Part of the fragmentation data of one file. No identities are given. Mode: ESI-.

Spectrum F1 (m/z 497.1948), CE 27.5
#m/z	intensité
54.9771	36.4
59.0137	100.0
61.9881	66.9
78.9589	47.8
125.8732	43.3
171.1028	49.5
223.2823	35.7
329.2345	79.4
332.0962	45.0

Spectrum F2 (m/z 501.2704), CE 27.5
#m/z	intensité
59.0138	100.0

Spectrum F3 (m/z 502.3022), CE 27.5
#m/z	intensité
61.9883	100.0
160.8423	4.0

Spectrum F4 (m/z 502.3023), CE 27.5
#m/z	intensité
61.9883	100.0
160.8426	4.6

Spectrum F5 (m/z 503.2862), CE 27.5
#m/z	intensité
59.0138	100.0

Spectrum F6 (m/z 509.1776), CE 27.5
#m/z	intensité
61.9883	100.0

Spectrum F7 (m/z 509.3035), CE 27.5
#m/z	intensité
59.0137	59.5
61.9882	53.0
63.9266	29.6
78.9587	56.2
169.1574	30.8
171.1026	67.4
207.1029	42.8
343.0246	31.4
509.3047	100.0

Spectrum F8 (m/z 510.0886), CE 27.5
#m/z	intensité
59.0138	4.2
61.9883	11.2
284.0326	47.9
285.0404	98.5
447.0931	100.0
448.0966	5.7

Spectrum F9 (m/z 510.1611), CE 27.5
#m/z	intensité
61.9883	100.0

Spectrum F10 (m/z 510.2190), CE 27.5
#m/z	intensité
61.9883	100.0

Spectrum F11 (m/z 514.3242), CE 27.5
#m/z	intensité
61.9883	100.0

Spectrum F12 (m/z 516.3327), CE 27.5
#m/z	intensité
61.9883	62.7
69.6142	100.0
69.6181	96.4
84.6619	41.4
106.4704	40.1
166.6398	40.1
216.6474	43.4
370.0181	52.4
396.5603	47.5

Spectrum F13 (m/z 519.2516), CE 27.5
#m/z	intensité
78.9588	32.2
84.8832	13.6
96.9601	100.0
156.8048	13.9
185.0218	32.4
237.2479	15.1
248.9469	17.1
503.7614	17.9

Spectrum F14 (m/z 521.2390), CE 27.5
#m/z	intensité
59.0138	100.0

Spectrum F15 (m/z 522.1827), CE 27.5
#m/z	intensité
61.9883	100.0

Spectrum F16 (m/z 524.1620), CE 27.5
#m/z	intensité
61.9883	100.0

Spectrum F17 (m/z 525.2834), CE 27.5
#m/z	intensité
61.9881	90.9
130.1587	100.0
297.7556	90.4

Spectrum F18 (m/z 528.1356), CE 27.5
#m/z	intensité
61.9883	100.0

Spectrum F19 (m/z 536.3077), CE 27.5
#m/z	intensité
61.9883	100.0

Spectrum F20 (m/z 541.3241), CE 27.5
#m/z	intensité
60.9930	14.7
88.9880	100.0
89.0244	13.6

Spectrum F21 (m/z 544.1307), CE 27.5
#m/z	intensité
61.9883	100.0

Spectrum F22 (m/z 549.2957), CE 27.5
#m/z	intensité
96.9601	100.0

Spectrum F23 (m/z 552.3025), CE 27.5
#m/z	intensité
61.9883	100.0

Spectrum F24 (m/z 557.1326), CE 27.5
#m/z	intensité
59.0137	7.9
99.9258	12.0
100.9336	10.4
115.9207	13.5
116.9286	100.0
453.1219	4.0
513.1427	7.6
557.1324	25.9

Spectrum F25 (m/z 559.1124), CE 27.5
#m/z	intensité
59.0138	51.7
96.9600	4.3
175.0038	5.7
257.0819	100.0
559.1158	9.8

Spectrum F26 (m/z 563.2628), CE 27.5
#m/z	intensité
59.0138	36.4
61.9883	78.3
89.0240	39.9
96.9603	52.8
122.0372	42.5
173.0456	88.3
176.9625	36.2
191.0556	67.7
291.1965	100.0
293.2111	40.8

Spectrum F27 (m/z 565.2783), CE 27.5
#m/z	intensité
59.0136	93.3
61.9882	100.0
78.9591	74.4
96.9601	35.4
137.0971	49.7
152.9951	47.4
187.2225	33.5
254.8562	38.0
269.0710	75.1
407.1732	72.9

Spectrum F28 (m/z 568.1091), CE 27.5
#m/z	intensité
59.0137	12.3
61.9883	34.0
261.0549	10.1
289.0491	22.0
317.0451	8.4
318.0526	8.7
319.0612	16.8
350.0424	35.8
363.0508	100.0
365.0663	44.3

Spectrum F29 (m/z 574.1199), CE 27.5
#m/z	intensité
61.9883	100.0

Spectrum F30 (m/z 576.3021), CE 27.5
#m/z	intensité
61.9883	100.0

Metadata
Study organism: Rostellularia procumbens
Mass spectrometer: Q Exactive
Data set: Reference metabolome of Rostellularia procumbens, several tissues, redundant spectra removed
